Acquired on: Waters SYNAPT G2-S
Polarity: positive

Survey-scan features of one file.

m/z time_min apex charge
922.419 2.30 2.8e3 1
992.737 2.30 2.4e3 -
827.641 2.30 2.3e3 -
752.671 2.30 1.9e3 -
512.414 2.30 1.6e3 -
219.175 2.30 1.4e3 -
665.416 2.30 1.4e3 -
591.386 2.30 1.3e3 -
761.392 2.30 1.2e3 -
483.368 2.32 2.7e3 -
794.259 2.32 2.1e3 -
739.237 2.32 2.1e3 -
766.687 2.32 2.0e3 -
725.515 2.32 1.7e3 -
605.396 2.32 1.6e3 -
503.332 2.32 1.5e3 -
556.441 2.32 1.4e3 -
349.183 2.32 1.2e3 -
766.266 2.33 6.1e3 -
780.250 2.33 4.4e3 -
733.523 2.33 2.5e3 -
792.698 2.33 2.4e3 -
615.451 2.33 2.2e3 -
804.486 2.33 2.0e3 -
675.198 2.33 1.9e3 -
608.384 2.33 1.9e3 -
722.507 2.35 2.4e3 -
793.545 2.35 2.3e3 -
724.218 2.35 2.3e3 -
307.097 2.35 1.4e3 -
983.279 2.37 2.0e3 -
118.087 2.37 1.7e3 -
204.098 2.40 6.0e3 -
304.099 2.40 5.2e3 -
719.505 2.40 2.2e3 -
848.759 2.40 2.0e3 -
765.508 2.40 1.9e3 -
1076.295 2.40 1.9e3 -
936.558 2.40 1.8e3 -
876.524 2.40 1.4e3 -
713.213 2.40 1.3e3 -
478.319 2.40 1.3e3 -
842.654 2.41 2.5e3 -
831.657 2.41 2.4e3 -
655.098 2.41 2.1e3 -
622.357 2.41 1.1e3 -
855.680 2.43 5.9e3 -
505.207 2.43 4.8e3 -
733.534 2.43 3.8e3 -
883.701 2.43 3.4e3 -
1145.748 2.43 1.9e3 -
561.375 2.43 1.5e3 -
735.507 2.43 1.5e3 -
509.232 2.43 1.4e3 -
853.432 2.43 1.4e3 -
822.738 2.43 1.4e3 -
465.204 2.43 1.4e3 -
332.561 2.43 1.3e3 -
332.815 2.43 1.2e3 -
869.693 2.45 6.6e3 1
831.676 2.45 5.3e3 -
844.682 2.45 4.9e3 -
871.707 2.45 4.8e3 1
845.693 2.45 4.7e3 -
999.682 2.45 3.8e3 -
867.675 2.45 3.7e3 -
541.259 2.45 3.5e3 -
747.551 2.45 3.4e3 -
839.648 2.45 3.3e3 -
825.413 2.45 2.9e3 -
843.658 2.45 2.8e3 -
802.636 2.45 2.7e3 -
775.614 2.45 2.6e3 -
753.472 2.45 2.3e3 -
958.677 2.45 2.2e3 -
1029.658 2.45 2.1e3 -
1015.669 2.45 2.1e3 -
944.701 2.45 2.0e3 -
919.699 2.45 2.0e3 -
930.718 2.45 2.0e3 -
458.271 2.45 1.9e3 -
881.694 2.45 1.9e3 -
1102.722 2.45 1.8e3 -
832.650 2.45 1.7e3 -
737.476 2.45 1.5e3 -
430.242 2.45 1.4e3 -
1105.578 2.45 1.3e3 -
268.998 2.47 4.8e3 -
813.630 2.47 4.0e3 1
437.205 2.47 3.1e3 -
828.651 2.47 2.9e3 -
1075.218 2.47 2.7e3 1
853.663 2.47 2.5e3 -
485.301 2.47 2.1e3 -
804.655 2.47 2.0e3 -
759.557 2.47 1.9e3 -
467.224 2.47 1.7e3 -
459.274 2.47 1.7e3 -
695.432 2.47 1.7e3 -
973.500 2.47 1.6e3 -
897.582 2.47 1.6e3 -
885.447 2.47 1.5e3 -
869.546 2.47 1.4e3 -
853.165 2.48 6.6e3 1
927.181 2.48 5.2e3 1
1001.201 2.48 3.6e3 1
1077.224 2.48 3.2e3 -
463.264 2.48 3.1e3 -
114.893 2.48 3.0e3 -
871.719 2.48 2.5e3 -
403.108 2.48 2.5e3 -
389.094 2.48 2.4e3 -
693.337 2.48 2.4e3 -
702.410 2.48 2.2e3 -
649.310 2.48 2.2e3 -
332.893 2.48 2.1e3 -
985.638 2.48 2.0e3 -
680.404 2.48 1.9e3 -
501.351 2.48 1.6e3 -
421.182 2.48 1.5e3 -
923.734 2.48 1.4e3 -
766.508 2.48 1.4e3 -
732.434 2.48 1.3e3 -
112.896 2.50 6.7e3 -
304.862 2.50 6.2e3 -
220.901 2.50 6.1e3 -
705.127 2.50 5.5e3 1
749.514 2.50 2.9e3 -
629.310 2.50 2.8e3 -
178.874 2.50 2.7e3 -
655.380 2.50 2.6e3 -
693.055 2.50 2.1e3 -
859.713 2.50 1.9e3 -
347.182 2.50 1.8e3 -
721.355 2.50 1.8e3 -
941.482 2.50 1.4e3 -
724.430 2.50 1.3e3 -
614.366 2.50 1.2e3 -
637.389 2.52 3.1e3 -
717.505 2.52 2.9e3 -
677.455 2.52 2.6e3 -
809.532 2.52 2.6e3 -
804.645 2.52 2.4e3 -
705.483 2.52 2.3e3 -
589.405 2.52 2.0e3 -
381.108 2.52 1.1e3 -
579.348 2.53 2.9e3 -
405.223 2.53 2.6e3 -
793.536 2.53 2.3e3 -
523.300 2.53 2.1e3 -
561.259 2.53 2.1e3 -
401.264 2.53 2.0e3 -
818.671 2.53 2.0e3 -
699.403 2.53 2.0e3 -
695.423 2.53 1.9e3 -
925.603 2.53 1.6e3 -
841.636 2.53 1.6e3 -
831.645 2.53 1.6e3 -
1057.684 2.53 1.5e3 -
854.665 2.53 1.2e3 -
801.630 2.55 5.1e3 -
813.638 2.55 4.1e3 -
787.612 2.55 3.7e3 -
735.135 2.55 3.6e3 -
691.486 2.55 3.6e3 -
499.105 2.55 3.3e3 -
985.704 2.55 3.1e3 1
706.499 2.55 2.8e3 -
895.705 2.55 2.7e3 1
885.715 2.55 2.3e3 -
549.484 2.55 2.2e3 -
465.258 2.55 2.2e3 -
664.455 2.55 2.1e3 -
853.560 2.55 1.8e3 -
881.582 2.55 1.7e3 -
870.444 2.55 1.7e3 -
761.604 2.55 1.6e3 -
897.454 2.55 1.6e3 -
634.171 2.55 1.6e3 -
1089.567 2.55 1.6e3 -
826.418 2.55 1.5e3 -
655.104 2.55 1.5e3 -
971.649 2.55 1.5e3 -
649.419 2.55 1.3e3 -
841.662 2.57 6.9e3 1
457.269 2.57 6.3e3 1
803.641 2.57 6.2e3 -
827.645 2.57 5.8e3 -
855.675 2.57 5.4e3 1
437.311 2.57 5.0e3 -
1000.685 2.57 2.8e3 1
703.489 2.57 2.7e3 -
734.532 2.57 2.6e3 -
846.698 2.57 2.6e3 -
678.471 2.57 2.3e3 -
748.548 2.57 2.3e3 -
868.679 2.57 2.0e3 -
1055.295 2.57 1.9e3 -
465.342 2.57 1.7e3 -
787.578 2.57 1.7e3 -
901.685 2.57 1.5e3 -
800.621 2.57 1.5e3 -
785.600 2.57 1.3e3 -
410.183 2.57 1.2e3 -
1013.664 2.59 5.6e3 -
789.629 2.59 4.4e3 -
957.674 2.59 3.7e3 -
701.406 2.59 3.4e3 -
811.517 2.59 2.9e3 -
677.466 2.59 2.7e3 -
720.520 2.59 2.7e3 1
310.213 2.59 2.3e3 -
835.220 2.59 2.3e3 -
1001.515 2.59 2.2e3 1
803.657 2.59 2.2e3 -
703.500 2.59 2.1e3 -
817.638 2.59 2.1e3 -
133.050 2.59 2.0e3 -
773.599 2.59 2.0e3 -
717.359 2.59 2.0e3 -
1015.679 2.59 1.9e3 -
971.720 2.59 1.9e3 -
202.108 2.59 1.8e3 -
320.293 2.59 1.8e3 -
1054.292 2.59 1.8e3 -
845.659 2.59 1.7e3 -
722.493 2.59 1.7e3 -
910.251 2.59 1.6e3 -
840.647 2.59 1.6e3 -
732.541 2.60 3.4e3 -
1013.651 2.60 3.2e3 -
929.716 2.60 2.8e3 -
943.694 2.60 2.4e3 -
845.671 2.60 2.3e3 -
897.714 2.60 2.3e3 -
131.002 2.60 2.3e3 -
969.641 2.60 2.1e3 -
229.155 2.60 1.9e3 -
1145.737 2.60 1.7e3 -
853.431 2.60 1.6e3 -
133.087 2.60 1.6e3 -
268.263 2.60 1.6e3 -
327.199 2.60 1.5e3 -
400.376 2.60 1.5e3 -
272.257 2.60 1.4e3 -
831.481 2.60 1.3e3 -
637.465 2.60 1.2e3 -
150.076 2.62 4.8e3 -
1117.329 2.62 4.2e3 1
323.072 2.62 4.1e3 -
132.066 2.62 3.3e3 -
611.183 2.62 3.2e3 -
191.023 2.62 3.0e3 -
585.287 2.62 2.9e3 -
832.679 2.62 2.9e3 -
1059.279 2.62 2.6e3 -
806.234 2.62 2.5e3 -
814.624 2.62 2.3e3 -
788.617 2.62 2.3e3 -
746.549 2.62 2.1e3 -
809.405 2.62 2.1e3 -
747.534 2.62 1.8e3 -
691.263 2.62 1.8e3 -
509.453 2.62 1.5e3 -
618.150 2.62 1.4e3 -
610.574 2.62 1.3e3 -
863.633 2.62 1.3e3 -
149.023 2.62 1.1e3 -
156.042 2.64 5.4e3 -
719.518 2.64 4.6e3 -
705.502 2.64 4.3e3 -
731.516 2.64 3.1e3 -
242.053 2.64 2.3e3 -
761.574 2.64 2.2e3 -
844.663 2.64 2.0e3 -
692.488 2.64 1.9e3 -
655.373 2.64 1.7e3 -
1015.659 2.64 1.6e3 -
773.570 2.64 1.6e3 -
118.086 2.64 1.4e3 -
635.409 2.64 1.2e3 -
745.544 2.65 2.0e3 -
679.444 2.65 1.6e3 -
776.583 2.65 1.3e3 -
380.926 2.69 6.0e3 -
406.929 2.69 5.7e3 -
748.891 2.69 5.7e3 -
330.967 2.69 5.4e3 -
762.908 2.71 6.8e3 -
1134.398 2.71 6.1e3 -
901.901 2.71 6.1e3 -
992.913 2.71 5.8e3 -
950.415 2.71 5.6e3 -
898.881 2.71 5.6e3 -
788.910 2.71 4.5e3 -
1066.897 2.71 4.4e3 -
680.904 2.71 4.4e3 -
1130.873 2.71 4.1e3 -
928.885 2.71 3.8e3 -
1144.890 2.71 3.4e3 -
1066.407 2.73 7.0e3 -
790.937 2.73 7.0e3 -
813.939 2.73 6.3e3 -
806.933 2.73 5.9e3 -
1025.406 2.73 5.8e3 -
1100.407 2.73 5.7e3 -
872.937 2.73 5.3e3 -
940.925 2.73 5.3e3 -
1192.898 2.73 4.8e3 -
916.420 2.73 4.7e3 -
1127.391 2.73 3.8e3 -
799.923 2.73 3.4e3 -
666.952 2.73 3.2e3 -
1124.906 2.75 6.6e3 1
1051.892 2.75 6.5e3 -
770.957 2.75 6.1e3 -
1138.922 2.75 6.0e3 -
1002.949 2.75 6.0e3 -
926.910 2.75 5.9e3 -
816.939 2.75 5.6e3 -
448.976 2.75 5.4e3 -
1008.913 2.75 4.8e3 -
722.952 2.75 4.2e3 -
1178.878 2.75 3.8e3 -
952.909 2.75 3.7e3 -
778.920 2.75 2.9e3 -
1020.899 2.75 2.6e3 -
968.899 2.75 2.6e3 -
606.954 2.77 6.9e3 -
858.926 2.77 6.4e3 -
688.955 2.77 6.3e3 -
994.894 2.77 5.8e3 -
708.936 2.77 5.5e3 -
374.960 2.77 5.0e3 -
490.960 2.77 4.8e3 -
558.948 2.77 4.5e3 -
802.929 2.77 4.4e3 -
626.934 2.77 4.2e3 -
408.958 2.77 4.1e3 -
544.931 2.77 3.5e3 -
584.950 2.77 3.4e3 -
352.958 2.77 2.9e3 -
510.934 2.79 6.5e3 -
728.910 2.79 6.4e3 -
360.945 2.79 6.2e3 -
442.947 2.79 6.1e3 -
263.072 2.79 5.9e3 -
796.898 2.79 5.8e3 -
344.983 2.79 5.3e3 -
578.921 2.79 5.1e3 -
230.938 2.79 5.0e3 -
188.953 2.79 4.9e3 -
428.932 2.79 4.7e3 -
262.980 2.79 4.6e3 -
106.951 2.79 2.9e3 -
305.156 2.80 6.0e3 -
261.130 2.80 5.7e3 -
427.176 2.80 5.4e3 -
135.003 2.80 4.3e3 -
436.139 2.80 2.1e3 -
365.275 2.82 4.1e3 1
365.104 2.82 4.1e3 -
388.101 2.82 2.3e3 -
331.208 2.82 2.1e3 -
140.069 2.82 1.6e3 -
413.263 2.84 4.8e3 1
441.296 2.84 4.5e3 1
908.252 2.84 4.4e3 1
150.076 2.84 4.2e3 -
217.104 2.84 4.0e3 -
132.066 2.84 2.9e3 -
236.149 2.84 2.9e3 -
230.042 2.84 2.4e3 -
437.203 2.84 2.0e3 -
389.249 2.84 1.9e3 -
393.306 2.84 1.9e3 -
927.189 2.84 1.6e3 -
485.299 2.84 1.5e3 -
1045.544 2.84 1.3e3 -
551.629 2.85 4.2e3 -
691.486 2.85 3.0e3 -
677.470 2.85 2.5e3 1
701.404 2.85 2.5e3 -
853.160 2.85 2.4e3 1
522.596 2.85 2.2e3 -
817.669 2.85 2.1e3 -
570.593 2.85 2.1e3 -
881.591 2.85 2.0e3 -
421.232 2.85 1.9e3 -
1001.683 2.85 1.6e3 -
136.941 2.85 1.6e3 -
765.500 2.85 1.2e3 -
649.426 2.85 1.2e3 -
815.644 2.87 5.6e3 1
321.057 2.87 5.6e3 -
365.156 2.87 5.5e3 -
457.270 2.87 5.3e3 1
160.902 2.87 5.0e3 -
429.238 2.87 4.8e3 -
1013.664 2.87 4.6e3 -
